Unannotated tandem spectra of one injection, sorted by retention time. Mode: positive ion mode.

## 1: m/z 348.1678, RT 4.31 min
msms <- data.frame(mzs = c(345.106, 305.068, 272.070, 250.097, 242.159, 240.049, 232.086, 231.102, 230.076, 228.065, 223.054, 221.029, 220.093, 215.021, 210.073, 209.070, 207.100, 200.054, 199.044, 193.041, 191.059, 181.073, 177.065, 176.903, 173.051, 169.090, 155.041, 93.072),
  intensities = c(6, 5, 5, 5, 5, 7, 5, 7, 5, 4, 5, 5, 5, 7, 16, 100, 9, 5, 10, 7, 44, 5, 5, 5, 23, 6, 11, 5))

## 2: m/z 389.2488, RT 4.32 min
msms <- data.frame(mzs = c(389.249, 349.109, 329.178, 293.159, 282.131, 273.159, 258.128, 247.086, 233.077, 228.044, 227.089, 225.059, 215.024, 209.068, 197.011, 194.091, 194.055, 193.092, 191.065, 175.097, 175.078, 156.065, 151.109, 141.111, 137.058, 122.069, 120.075, 93.068),
  intensities = c(100, 3, 3, 2, 2, 4, 2, 3, 2, 2, 2, 3, 2, 6, 2, 3, 2, 14, 3, 2, 4, 2, 3, 2, 2, 2, 2, 3))

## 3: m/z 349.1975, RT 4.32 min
msms <- data.frame(mzs = c(349.195, 303.158, 293.166, 279.098, 251.129, 250.101, 249.066, 232.081, 225.064, 221.087, 217.122, 211.076, 210.069, 209.135, 209.070, 200.051, 199.046, 196.069, 191.059, 175.080, 174.048, 173.048, 172.083, 149.027, 143.086, 99.027, 97.066, 79.059),
  intensities = c(32, 5, 7, 5, 4, 8, 4, 5, 5, 5, 5, 7, 8, 5, 100, 6, 17, 6, 31, 4, 6, 12, 5, 4, 5, 4, 5, 6))

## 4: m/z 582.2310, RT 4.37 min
msms <- data.frame(mzs = c(580.271, 579.345, 469.246, 467.233, 459.893, 430.307, 406.082, 401.176, 362.961, 295.143, 289.108, 279.103, 274.125, 269.088, 268.081, 251.179, 251.130, 250.065, 226.131, 225.063, 205.075, 203.103, 153.056, 133.068, 124.038, 107.052, 107.029, 106.025),
  intensities = c(10, 10, 10, 10, 10, 11, 12, 11, 11, 10, 16, 10, 10, 10, 100, 11, 18, 18, 11, 16, 11, 11, 10, 18, 41, 14, 10, 10))

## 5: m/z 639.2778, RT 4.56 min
msms <- data.frame(mzs = c(639.279, 637.390, 637.218, 576.745, 559.218, 557.235, 464.145, 439.655, 438.163, 407.242, 406.122, 399.088, 365.077, 350.165, 341.114, 333.201, 328.130, 301.138, 295.191, 282.086, 199.057, 184.070, 181.052, 175.107, 140.074, 131.091, 121.098, 117.062),
  intensities = c(100, 10, 4, 4, 5, 4, 4, 5, 4, 4, 5, 5, 5, 6, 9, 6, 7, 4, 5, 4, 4, 8, 5, 4, 4, 4, 6, 5))

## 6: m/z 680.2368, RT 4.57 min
msms <- data.frame(mzs = c(680.234, 678.392, 628.632, 565.374, 528.823, 457.214, 453.275, 441.225, 437.008, 413.238, 363.216, 351.221, 350.053, 345.218, 335.183, 319.177, 307.122, 229.124, 209.114, 187.109, 185.133, 179.108, 173.093, 167.103, 158.073, 149.099, 143.071, 133.060),
  intensities = c(100, 6, 7, 7, 7, 6, 9, 11, 6, 9, 8, 7, 8, 6, 18, 8, 7, 9, 7, 7, 7, 10, 11, 6, 6, 6, 10, 8))

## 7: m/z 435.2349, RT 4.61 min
msms <- data.frame(mzs = c(435.236, 433.252, 433.217, 419.246, 391.225, 377.230, 375.199, 321.161, 293.130, 270.915, 265.073, 263.123, 263.097, 247.086, 240.058, 219.084, 213.087, 206.125, 181.047, 169.109, 169.050, 167.069, 148.051, 138.063, 133.031, 125.100, 119.088, 107.048),
  intensities = c(100, 18, 12, 11, 10, 12, 14, 13, 9, 9, 12, 13, 9, 11, 10, 11, 9, 9, 10, 9, 10, 22, 14, 10, 23, 9, 11, 22))

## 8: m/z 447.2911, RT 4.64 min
msms <- data.frame(mzs = c(447.292, 389.249, 367.014, 347.986, 336.108, 303.149, 293.132, 282.083, 275.090, 265.073, 262.066, 259.117, 257.129, 248.940, 247.138, 234.041, 189.114, 173.035, 171.109, 145.012, 139.079, 137.062, 121.101, 111.081, 109.064, 107.047, 99.043, 93.117),
  intensities = c(100, 2, 2, 3, 3, 2, 5, 2, 2, 2, 3, 3, 2, 2, 2, 2, 3, 2, 2, 3, 4, 2, 2, 3, 2, 2, 3, 2))

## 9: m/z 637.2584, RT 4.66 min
msms <- data.frame(mzs = c(637.264, 635.374, 635.347, 634.279, 589.577, 567.297, 492.224, 451.242, 445.246, 390.112, 362.083, 332.068, 275.082, 274.148, 266.040, 265.173, 243.120, 233.068, 209.142, 208.961, 180.068, 157.103, 153.093, 149.089, 141.092, 107.049, 94.077, 82.037),
  intensities = c(100, 12, 10, 7, 7, 8, 7, 8, 7, 10, 8, 7, 9, 7, 7, 7, 8, 7, 10, 8, 7, 8, 8, 12, 11, 7, 7, 7))

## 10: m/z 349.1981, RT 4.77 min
msms <- data.frame(mzs = c(349.200, 347.182, 259.083, 258.981, 249.100, 239.082, 231.105, 217.069, 215.013, 211.081, 206.999, 198.090, 197.009, 187.068, 174.986, 171.032, 160.070, 151.070, 147.076, 137.062, 133.063, 129.070, 121.101, 119.084, 111.080, 108.998, 105.023, 95.082),
  intensities = c(100, 11, 6, 6, 5, 5, 5, 6, 7, 7, 8, 9, 6, 5, 6, 6, 6, 11, 7, 7, 6, 6, 7, 9, 14, 5, 8, 7))

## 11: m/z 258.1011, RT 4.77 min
msms <- data.frame(mzs = c(236.074, 220.003, 215.023, 197.013, 179.000, 163.074, 147.040, 123.011, 115.100, 106.079, 106.036, 105.056, 105.034, 95.087),
  intensities = c(5, 5, 11, 8, 9, 36, 5, 7, 5, 4, 12, 6, 100, 5))

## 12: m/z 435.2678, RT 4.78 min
msms <- data.frame(mzs = c(435.268, 433.252, 433.217, 419.280, 377.233, 335.186, 321.168, 319.151, 309.119, 279.149, 273.144, 267.052, 263.084, 257.099, 247.086, 240.018, 233.088, 215.063, 215.025, 203.986, 199.048, 197.078, 192.073, 173.118, 173.078, 149.049, 147.039, 107.088),
  intensities = c(100, 24, 18, 8, 24, 7, 7, 7, 10, 7, 7, 9, 7, 11, 8, 9, 8, 8, 24, 9, 8, 7, 8, 7, 7, 7, 8, 8))

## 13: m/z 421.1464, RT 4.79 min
msms <- data.frame(mzs = c(421.146, 419.239, 416.949, 360.125, 333.091, 303.155, 297.116, 263.921, 255.087, 251.155, 247.144, 243.051, 241.031, 233.077, 229.160, 229.095, 222.077, 211.125, 209.068, 206.108, 188.981, 161.051, 160.991, 146.069, 125.070, 124.986, 104.917, 95.084),
  intensities = c(100, 16, 3, 3, 3, 2, 3, 3, 4, 3, 3, 5, 3, 3, 3, 3, 3, 4, 3, 3, 3, 3, 3, 3, 4, 3, 3, 3))

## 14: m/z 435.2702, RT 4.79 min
msms <- data.frame(mzs = c(435.267, 433.218, 432.910, 419.211, 417.255, 390.255, 377.236, 363.178, 353.074, 351.344, 347.156, 336.192, 335.183, 313.096, 309.126, 291.189, 277.115, 271.070, 260.981, 241.084, 212.932, 212.067, 197.081, 194.127, 135.115, 133.095, 121.026, 96.989),
  intensities = c(100, 23, 7, 10, 22, 7, 18, 9, 7, 9, 8, 9, 12, 8, 11, 9, 7, 8, 10, 9, 9, 9, 11, 11, 9, 7, 8, 9))

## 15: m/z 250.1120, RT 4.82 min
msms <- data.frame(mzs = c(241.068, 240.071, 239.076, 232.107, 222.073, 221.062, 215.031, 209.069, 205.158, 203.055, 202.048, 201.040, 200.048, 199.044, 197.007, 189.065, 181.029, 171.018, 164.074, 163.077, 163.027, 145.010, 135.052, 117.043, 106.036, 105.033, 99.024, 84.963),
  intensities = c(9, 18, 59, 9, 11, 20, 8, 8, 8, 14, 13, 8, 32, 100, 8, 10, 8, 8, 9, 24, 14, 10, 15, 8, 12, 63, 7, 7))

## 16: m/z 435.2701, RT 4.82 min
msms <- data.frame(mzs = c(435.269, 433.252, 417.257, 377.225, 335.184, 320.142, 317.062, 316.097, 307.098, 295.085, 280.116, 279.110, 278.156, 277.063, 261.105, 255.129, 255.083, 239.080, 229.106, 221.062, 215.020, 211.039, 205.051, 197.008, 171.029, 163.072, 149.017, 133.066),
  intensities = c(100, 14, 14, 28, 16, 8, 9, 8, 22, 19, 10, 16, 11, 14, 13, 13, 9, 13, 12, 11, 22, 10, 12, 9, 8, 10, 10, 10))

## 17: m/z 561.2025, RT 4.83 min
msms <- data.frame(mzs = c(344.070, 342.095, 341.089, 324.084, 323.079, 321.165, 314.096, 313.094, 296.090, 295.084, 277.078, 262.108, 261.108, 233.040, 215.021, 197.012, 179.000, 160.990),
  intensities = c(4, 11, 43, 9, 100, 13, 8, 46, 8, 34, 11, 6, 24, 4, 45, 20, 16, 7))

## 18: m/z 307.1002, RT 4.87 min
msms <- data.frame(mzs = c(305.150, 286.026, 267.124, 261.086, 239.075, 235.120, 233.148, 227.055, 221.066, 215.026, 213.055, 207.162, 205.043, 201.042, 200.046, 199.043, 187.028, 181.035, 165.024, 163.025, 151.010, 142.098, 122.065, 119.038, 118.035, 106.038, 105.032, 97.017),
  intensities = c(6, 7, 7, 6, 38, 9, 6, 6, 10, 17, 6, 6, 6, 9, 23, 100, 6, 24, 7, 8, 6, 7, 6, 11, 7, 6, 72, 6))

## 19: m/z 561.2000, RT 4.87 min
msms <- data.frame(mzs = c(342.099, 341.088, 325.084, 324.086, 323.184, 323.141, 323.079, 322.164, 321.133, 315.095, 314.099, 313.094, 296.090, 295.086, 277.073, 262.109, 261.105, 255.054, 233.076, 233.031, 215.022, 198.081, 198.017, 197.017, 183.136, 179.002, 175.108, 160.988),
  intensities = c(10, 57, 5, 13, 9, 7, 100, 8, 5, 6, 6, 65, 6, 43, 13, 9, 31, 6, 6, 7, 44, 5, 7, 10, 5, 13, 6, 13))

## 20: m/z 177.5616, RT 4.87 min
msms <- data.frame(mzs = c(175.976, 173.047, 171.034, 169.033, 167.023, 159.054, 152.021, 151.024, 149.013, 148.988, 136.085, 135.102, 134.972, 133.014, 131.003, 119.050, 117.055, 115.004, 112.994, 106.039, 105.074, 105.056, 105.035, 105.006, 100.962, 97.008, 82.039, 77.054),
  intensities = c(7, 8, 9, 7, 16, 7, 8, 28, 9, 11, 8, 7, 7, 12, 7, 11, 13, 14, 31, 7, 8, 10, 100, 7, 6, 9, 12, 10))

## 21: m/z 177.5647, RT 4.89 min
msms <- data.frame(mzs = c(175.030, 173.043, 171.042, 161.070, 160.992, 158.839, 151.024, 149.007, 145.021, 136.022, 134.008, 133.018, 130.999, 115.006, 112.992, 105.034, 104.914, 91.946, 86.965, 77.038),
  intensities = c(7, 9, 7, 11, 11, 6, 14, 6, 6, 8, 8, 19, 13, 18, 33, 100, 6, 7, 10, 6))

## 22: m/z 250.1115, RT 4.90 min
msms <- data.frame(mzs = c(240.080, 239.074, 238.057, 222.070, 221.066, 219.050, 217.075, 205.057, 204.056, 201.038, 200.044, 199.044, 197.010, 193.098, 191.061, 182.032, 181.032, 173.019, 163.022, 151.046, 145.009, 143.074, 136.049, 135.050, 133.036, 115.024, 105.033, 77.039),
  intensities = c(20, 78, 8, 18, 31, 8, 9, 8, 8, 15, 18, 100, 8, 8, 11, 10, 49, 8, 12, 10, 9, 11, 8, 20, 8, 13, 61, 8))

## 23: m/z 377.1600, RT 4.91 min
msms <- data.frame(mzs = c(313.095, 296.090, 295.084, 277.072, 259.105, 258.100, 255.054, 233.034, 215.022, 209.067, 206.088, 197.082, 197.011, 191.058, 178.999, 173.047, 160.990, 105.033),
  intensities = c(29, 6, 44, 20, 7, 100, 7, 4, 46, 9, 6, 24, 15, 10, 10, 4, 11, 14))

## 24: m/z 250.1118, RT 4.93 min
msms <- data.frame(mzs = c(242.075, 241.072, 240.078, 239.076, 238.062, 237.060, 222.069, 221.065, 219.052, 215.029, 204.054, 203.051, 201.043, 200.045, 199.045, 193.094, 183.032, 182.037, 181.035, 175.080, 163.075, 163.024, 135.050, 117.044, 106.041, 105.033, 99.028),
  intensities = c(5, 6, 26, 71, 8, 28, 5, 36, 13, 5, 5, 8, 14, 26, 100, 8, 5, 12, 33, 4, 15, 13, 16, 8, 5, 76, 5))

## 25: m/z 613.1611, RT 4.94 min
msms <- data.frame(mzs = c(394.053, 393.051, 387.202, 377.183, 376.042, 375.208, 375.174, 375.041, 329.084, 313.095, 301.093, 295.082, 289.021, 271.014, 261.109, 255.057, 253.003, 179.000),
  intensities = c(15, 100, 5, 8, 6, 9, 12, 44, 9, 13, 6, 16, 6, 22, 15, 5, 10, 4))

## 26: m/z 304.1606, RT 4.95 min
msms <- data.frame(mzs = c(295.087, 287.116, 269.106, 264.082, 263.082, 261.107, 251.094, 247.087, 243.085, 239.075, 233.069, 231.088, 229.075, 223.082, 221.064, 219.010, 216.026, 215.022, 211.066, 209.068, 207.049, 199.047, 197.011, 191.058, 179.002, 173.046, 160.990, 105.035),
  intensities = c(26, 33, 65, 13, 13, 36, 32, 60, 18, 46, 14, 14, 30, 14, 40, 13, 24, 100, 13, 34, 14, 34, 60, 29, 31, 17, 28, 19))

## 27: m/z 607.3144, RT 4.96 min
msms <- data.frame(mzs = c(607.312, 388.207, 387.204, 370.198, 369.195, 367.210, 351.184, 333.180, 287.114, 269.102, 261.111, 247.082, 229.074),
  intensities = c(8, 20, 100, 9, 49, 4, 14, 4, 12, 7, 4, 8, 6))

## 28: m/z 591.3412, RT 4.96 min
msms <- data.frame(mzs = c(387.204, 373.230, 372.231, 371.226, 355.225, 354.231, 353.227, 336.207, 335.206, 271.140, 262.112, 261.108, 231.106),
  intensities = c(5, 4, 8, 19, 5, 19, 100, 5, 9, 8, 8, 88, 6))

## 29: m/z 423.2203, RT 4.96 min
msms <- data.frame(mzs = c(421.222, 417.116, 399.116, 387.211, 369.198, 313.096, 295.081, 287.116, 261.107, 258.098, 247.083, 246.138, 245.138, 245.109, 228.131, 227.126, 217.142, 215.022, 197.081, 197.011, 191.058, 189.111, 171.105, 163.077, 125.095, 109.101, 105.032, 97.100),
  intensities = c(23, 42, 46, 24, 27, 52, 50, 17, 19, 100, 25, 21, 65, 18, 14, 23, 52, 29, 37, 30, 14, 40, 17, 15, 25, 18, 17, 15))

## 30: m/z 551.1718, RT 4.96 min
msms <- data.frame(mzs = c(549.300, 531.283, 443.190, 417.117, 387.202, 373.012, 333.054, 331.060, 315.114, 314.099, 313.091, 310.077, 301.089, 295.084, 277.077, 263.081, 261.108, 255.056, 247.096, 239.129, 233.031, 225.085, 215.021, 197.013, 184.075, 179.007, 163.076, 160.995),
  intensities = c(20, 11, 11, 9, 10, 9, 24, 68, 16, 14, 59, 9, 9, 100, 33, 11, 13, 22, 12, 10, 21, 12, 73, 21, 11, 12, 42, 10))

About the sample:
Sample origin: Homo sapiens
Acquired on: maXis
Study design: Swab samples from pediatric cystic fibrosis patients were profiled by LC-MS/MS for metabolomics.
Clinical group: pediatric cystic fibrosis
Method: maXis LC-MS/MS
Study: Pediatric CF samples
